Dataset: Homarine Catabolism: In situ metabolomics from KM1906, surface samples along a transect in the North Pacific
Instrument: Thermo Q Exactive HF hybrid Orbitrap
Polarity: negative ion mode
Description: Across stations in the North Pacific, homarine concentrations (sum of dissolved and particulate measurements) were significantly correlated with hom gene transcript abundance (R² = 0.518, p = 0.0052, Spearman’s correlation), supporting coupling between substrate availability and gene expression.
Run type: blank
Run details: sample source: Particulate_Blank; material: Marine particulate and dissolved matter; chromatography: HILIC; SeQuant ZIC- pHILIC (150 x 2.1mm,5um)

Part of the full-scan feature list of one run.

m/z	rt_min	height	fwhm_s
195.905	7.17	1.1e5	19
123.956	7.19	3.8e4	9
75.008	7.20	2.3e5	8
151.062	7.20	2.2e5	28
140.965	7.20	1.3e5	93
174.961	7.20	6.7e4	23
378.941	7.20	6.4e4	21
158.016	7.20	5.6e4	16
170.996	7.22	1.5e5	59
114.935	7.22	1.5e5	8
212.132	7.22	1.3e5	35
560.875	7.22	1.1e5	12
105.045	7.22	1.0e5	35
265.148	7.22	8.9e4	12
151.039	7.22	5.3e4	7
268.071	7.22	4.3e4	6
174.954	7.23	2.7e5	63
72.992	7.23	8.5e4	82
165.040	7.23	5.5e4	5
233.924	7.25	1.0e5	55
118.040	7.25	7.5e4	23
234.921	7.25	7.3e4	27
159.066	7.25	6.6e4	39
131.083	7.27	2.6e5	17
112.998	7.27	7.1e4	39
111.019	7.27	6.5e4	10
185.154	7.27	6.0e4	6
137.035	7.27	5.9e4	9
156.943	7.28	1.2e5	34
136.936	7.28	5.7e4	9
61.000	7.30	2.7e5	17
164.035	7.30	6.7e4	12
65.013	7.31	2.2e5	9
171.066	7.31	1.2e5	11
134.035	7.31	1.1e5	11
130.040	7.31	1.1e5	6
117.928	7.31	8.7e4	36
95.024	7.31	8.3e4	19
288.909	7.31	7.8e4	26
136.957	7.31	6.3e4	8
311.902	7.31	6.0e4	10
157.086	7.31	4.8e4	15
91.029	7.33	2.7e5	11
132.056	7.33	2.5e5	11
165.018	7.33	1.4e5	15
120.056	7.33	1.3e5	13
90.970	7.33	7.3e4	24
82.040	7.34	2.2e5	5
145.051	7.34	2.1e5	11
86.024	7.34	1.8e5	4
68.013	7.34	1.8e5	12
82.029	7.34	1.7e5	17
155.946	7.34	1.7e5	51
81.045	7.34	1.4e5	6
138.066	7.34	9.5e4	8
108.056	7.34	6.8e4	9
189.077	7.34	6.5e4	10
312.899	7.34	6.4e4	8
143.070	7.34	4.7e4	4
95.975	7.36	2.2e5	24
215.083	7.36	7.1e4	8
134.972	7.36	6.8e4	24
94.996	7.36	5.0e4	6
236.987	7.36	4.7e4	7
228.069	7.37	9.6e4	59
61.036	7.37	5.7e4	6
195.050	7.37	4.1e4	8
146.024	7.39	8.7e4	22
187.097	7.40	2.3e5	53
178.996	7.42	8.2e4	15
135.035	7.42	7.1e4	7
211.277	7.43	1.4e5	9
248.080	7.43	6.7e4	14
77.968	7.45	2.5e5	261
61.115	7.45	1.3e5	13
107.035	7.47	3.7e5	5
75.008	7.47	2.8e5	61
136.051	7.47	1.0e5	22
121.051	7.47	9.4e4	8
86.024	7.47	9.2e4	20
180.957	7.47	7.0e4	7
107.024	7.47	6.7e4	8
227.057	7.47	6.2e4	8
114.935	7.48	1.6e5	29
122.084	7.48	1.2e5	7
136.957	7.48	5.8e4	8
158.016	7.48	5.6e4	9
61.998	7.51	1.5e5	51
408.839	7.51	1.3e5	31
139.937	7.51	5.6e4	12
410.837	7.52	1.8e5	20
212.134	7.52	1.1e5	19
184.085	7.52	1.0e5	15
93.044	7.54	7.4e4	15
152.970	7.55	8.8e4	47
185.154	7.58	4.7e4	9
141.000	7.60	2.6e5	17
222.764	7.60	6.3e4	6
171.847	7.60	5.3e4	7
211.911	7.62	2.1e5	12
117.018	7.62	7.4e4	12
212.235	7.63	2.3e5	10
227.045	7.63	1.0e5	6
80.953	7.63	9.7e4	13
78.954	7.63	8.1e4	12
95.028	7.63	6.2e4	9
356.875	7.65	2.2e5	20
224.763	7.65	8.8e4	7
314.849	7.66	8.4e4	21
227.057	7.66	5.6e4	8
171.066	7.68	1.3e5	3
68.013	7.68	1.3e5	6
105.045	7.68	1.2e5	5
174.906	7.68	9.6e4	13
148.051	7.68	9.1e4	5
129.055	7.68	8.8e4	8
123.055	7.68	8.8e4	5
65.997	7.68	7.7e4	9
133.984	7.68	7.1e4	5
215.083	7.68	7.1e4	6
82.029	7.69	1.1e5	15
354.878	7.69	9.4e4	10
96.984	7.71	2.0e5	243
312.851	7.71	9.6e4	27
78.881	7.72	1.4e5	16
80.877	7.72	1.4e5	12
61.017	7.74	2.0e5	6
80.954	7.74	7.7e4	9
93.044	7.75	6.0e4	7
296.689	7.77	1.9e5	5
145.051	7.78	1.5e5	8
179.844	7.78	1.0e5	21
242.176	7.80	9.8e4	9
227.047	7.81	1.4e5	25
61.115	7.86	1.2e5	23
101.023	7.86	8.2e4	19
207.899	7.87	1.2e5	13
168.049	7.87	7.8e4	6
373.872	7.87	7.3e4	6
300.979	7.91	2.5e5	6
303.887	7.91	1.4e5	4
63.999	7.91	1.2e5	89
134.960	7.92	3.1e5	116
167.851	7.92	1.3e5	31
174.906	7.92	9.9e4	6
358.856	7.97	2.5e5	42
206.163	7.97	8.5e4	6
268.732	7.98	3.4e5	29
121.028	7.98	2.3e5	78
434.835	7.98	1.3e5	56
78.905	7.98	1.2e5	42
123.944	7.98	7.2e4	8
267.735	8.00	3.2e5	30
227.042	8.00	1.7e5	25
334.856	8.00	1.3e5	28
176.904	8.00	1.0e5	22
210.059	8.01	3.0e5	25
162.840	8.01	2.8e5	80
299.685	8.01	1.1e5	25
84.008	8.01	1.1e5	60
128.034	8.03	2.1e5	58
222.764	8.03	1.8e5	25
207.898	8.03	1.2e5	21
392.819	8.04	1.4e5	54
212.132	8.06	1.5e5	78
168.049	8.06	1.1e5	5
61.001	8.07	3.3e5	57
308.676	8.07	1.9e5	65
301.889	8.07	1.8e5	15
80.929	8.07	1.6e5	38
436.833	8.07	1.5e5	38
200.822	8.07	1.4e5	19
177.869	8.07	1.1e5	27
212.017	8.09	1.5e5	81
181.842	8.09	1.4e5	42
86.024	8.09	1.3e5	23
133.984	8.09	6.6e4	6
80.877	8.10	1.9e5	12
305.679	8.10	1.9e5	61
78.881	8.10	1.6e5	12
78.931	8.10	1.4e5	40
148.112	8.10	1.2e5	31
61.017	8.12	3.2e5	11
261.741	8.12	3.0e5	28
80.954	8.12	1.6e5	12
165.018	8.12	1.1e5	24
357.859	8.12	1.1e5	42
101.023	8.14	1.4e5	22
212.236	8.14	1.3e5	12
154.086	8.14	1.1e5	14
408.839	8.14	9.5e4	9
80.902	8.15	1.4e5	37
141.000	8.17	2.8e5	50
298.686	8.17	2.1e5	15
120.056	8.17	1.4e5	15
224.763	8.17	1.4e5	55
227.045	8.17	1.2e5	11
136.051	8.17	1.2e5	10
118.040	8.17	9.3e4	10
167.057	8.17	8.7e4	45
123.919	8.17	6.7e4	10
112.998	8.17	6.1e4	10
80.929	8.18	1.1e5	18
78.931	8.18	1.0e5	13
132.056	8.20	3.4e5	5
91.029	8.20	3.0e5	10
82.040	8.20	2.9e5	5
92.024	8.20	2.7e5	5
148.051	8.20	2.0e5	5
82.029	8.20	2.0e5	7
65.013	8.20	1.9e5	10
123.055	8.20	1.9e5	12
65.997	8.20	1.9e5	8
68.013	8.20	1.7e5	8
121.051	8.20	1.4e5	6
303.887	8.20	1.3e5	14
105.045	8.20	1.0e5	7
227.201	8.20	9.0e4	11
176.904	8.20	7.9e4	4
303.681	8.21	2.8e5	43
168.049	8.21	1.3e5	26
138.906	8.26	8.2e4	12
123.940	8.26	7.6e4	17
93.033	8.27	2.5e5	36
167.851	8.29	1.2e5	27
61.998	8.30	1.5e5	8
80.011	8.30	9.5e4	14
143.920	8.30	9.1e4	7
179.844	8.32	1.3e5	32
336.327	8.33	1.3e5	33
93.044	8.33	8.4e4	23
300.684	8.35	2.1e5	42
303.887	8.35	1.4e5	13
90.970	8.35	1.1e5	36
300.980	8.35	9.2e4	8
61.017	8.36	1.8e5	9
169.849	8.36	1.8e5	48
61.115	8.36	1.4e5	46
227.039	8.36	1.4e5	22
410.837	8.36	1.4e5	23
203.903	8.36	1.0e5	46
206.163	8.36	9.7e4	9
299.685	8.36	9.4e4	7
227.201	8.36	9.3e4	34
408.839	8.38	1.3e5	15
211.277	8.38	1.2e5	27
228.069	8.38	9.3e4	17
301.683	8.39	2.6e5	57
123.985	8.39	7.3e4	11
76.990	8.41	2.9e5	56
232.965	8.41	1.2e5	15
473.283	8.41	1.1e5	40
154.086	8.41	7.4e4	15
92.024	8.42	3.3e5	6
68.013	8.42	2.6e5	8
120.056	8.42	2.5e5	7
82.040	8.42	2.3e5	6
65.013	8.42	2.2e5	5
121.051	8.42	1.9e5	5
82.029	8.42	1.9e5	11
105.045	8.42	1.8e5	7
80.877	8.42	1.5e5	22
78.881	8.42	1.4e5	22
130.040	8.42	1.3e5	6
86.024	8.42	1.3e5	5
171.067	8.42	1.1e5	12
212.240	8.42	8.8e4	9
75.993	8.47	2.3e5	49
234.963	8.47	1.4e5	13
136.012	8.47	1.4e5	11
354.877	8.47	1.2e5	9
80.902	8.47	1.0e5	22
231.934	8.47	9.7e4	9
78.905	8.47	7.0e4	25
132.983	8.49	1.9e5	34
140.965	8.49	9.4e4	25
148.112	8.49	8.4e4	5
334.856	8.52	1.6e5	37
207.898	8.52	9.8e4	30
438.780	8.52	8.3e4	7
256.879	8.53	2.9e5	47
211.912	8.53	2.1e5	12
61.998	8.53	1.7e5	6
165.018	8.53	1.1e5	45
152.970	8.53	8.2e4	24
117.018	8.53	8.0e4	29
112.998	8.53	7.5e4	7
227.057	8.53	6.0e4	11
312.851	8.55	1.1e5	43
135.970	8.55	9.5e4	27
202.820	8.55	7.1e4	6
358.873	8.58	2.6e5	38
212.235	8.58	1.4e5	38
256.735	8.58	8.8e4	7
78.954	8.58	7.9e4	11
255.881	8.59	3.7e5	61
124.121	8.59	1.5e5	26
259.732	8.59	7.5e4	15
257.734	8.61	8.7e4	11
80.011	8.61	7.5e4	12
123.901	8.61	7.5e4	7
176.904	8.62	1.5e5	42
174.906	8.62	1.3e5	28
80.953	8.62	1.0e5	34
354.878	8.62	9.5e4	28
235.930	8.62	9.5e4	28
258.733	8.64	1.8e5	16
148.112	8.64	9.1e4	21
96.008	8.65	9.7e4	13
356.875	8.67	2.6e5	38
260.731	8.67	1.6e5	17
233.932	8.67	1.5e5	38
220.766	8.67	8.5e4	20
372.118	8.67	7.7e4	8
134.035	8.67	6.6e4	7
205.900	8.68	2.1e5	33
228.070	8.68	8.4e4	11
218.779	8.70	1.3e5	13
262.729	8.70	9.9e4	15
121.051	8.71	2.7e5	4
216.898	8.71	2.6e5	33
120.056	8.71	2.4e5	10
148.051	8.71	1.3e5	10
163.062	8.71	1.3e5	10
150.066	8.71	1.1e5	10
227.041	8.71	1.1e5	29
158.844	8.73	3.0e5	76
220.894	8.73	2.4e5	38
231.934	8.73	9.7e4	9
107.024	8.73	8.2e4	14
112.998	8.73	7.9e4	6
95.975	8.73	7.3e4	20
123.985	8.73	5.6e4	8
154.875	8.74	1.0e5	26
262.730	8.74	7.2e4	12
257.939	8.74	6.3e4	6
178.815	8.76	1.6e5	28
86.024	8.76	8.9e4	34
199.860	8.77	2.8e5	17
61.001	8.77	2.1e5	15
131.035	8.77	1.5e5	8
176.817	8.77	1.3e5	20
105.045	8.77	1.2e5	11
157.051	8.77	1.0e5	7
203.855	8.79	1.2e5	18
268.732	8.79	1.1e5	16
256.886	8.79	8.3e4	28
201.858	8.81	3.0e5	17
61.017	8.81	2.7e5	21
212.785	8.81	9.3e4	24
80.877	8.81	8.8e4	11
267.736	8.81	8.2e4	19
78.881	8.81	7.7e4	13
78.954	8.81	7.2e4	11
76.958	8.81	6.0e4	8
91.029	8.82	2.4e5	6
145.051	8.82	2.2e5	12
68.013	8.82	1.9e5	7
65.013	8.82	1.7e5	7
216.780	8.82	1.6e5	23
136.051	8.82	1.3e5	10
82.029	8.82	1.2e5	12
312.828	8.82	1.0e5	16
180.812	8.82	8.4e4	27
242.176	8.82	7.0e4	14
159.066	8.82	6.9e4	6
114.019	8.82	6.5e4	8
214.783	8.84	1.7e5	22
65.997	8.84	1.2e5	6
132.899	8.84	8.9e4	29
261.741	8.84	7.9e4	23
213.783	8.84	6.6e4	17
72.992	8.85	7.8e4	24
221.787	8.87	2.1e5	20
184.927	8.87	1.7e5	21
156.872	8.87	1.0e5	21
355.862	8.87	8.1e4	34
358.856	8.88	3.7e5	22
320.697	8.88	4.9e4	8
94.924	8.90	3.7e5	14
268.878	8.90	8.3e4	17
182.929	8.91	2.6e5	22
357.859	8.91	1.6e5	12
266.881	8.91	1.2e5	17
274.854	8.91	1.2e5	16
177.869	8.91	9.6e4	35
310.830	8.91	6.9e4	4
180.830	8.91	6.6e4	18
152.926	8.91	6.5e4	36
260.732	8.91	5.0e4	7
154.087	8.91	4.5e4	8
356.858	8.93	3.6e5	25
135.894	8.93	1.9e5	45
276.851	8.93	1.7e5	14
137.891	8.93	7.2e4	28
118.040	8.94	1.5e5	8
93.960	8.94	8.3e4	21
276.748	8.96	5.7e4	18
224.781	8.96	5.2e4	5
156.911	8.97	3.1e5	24
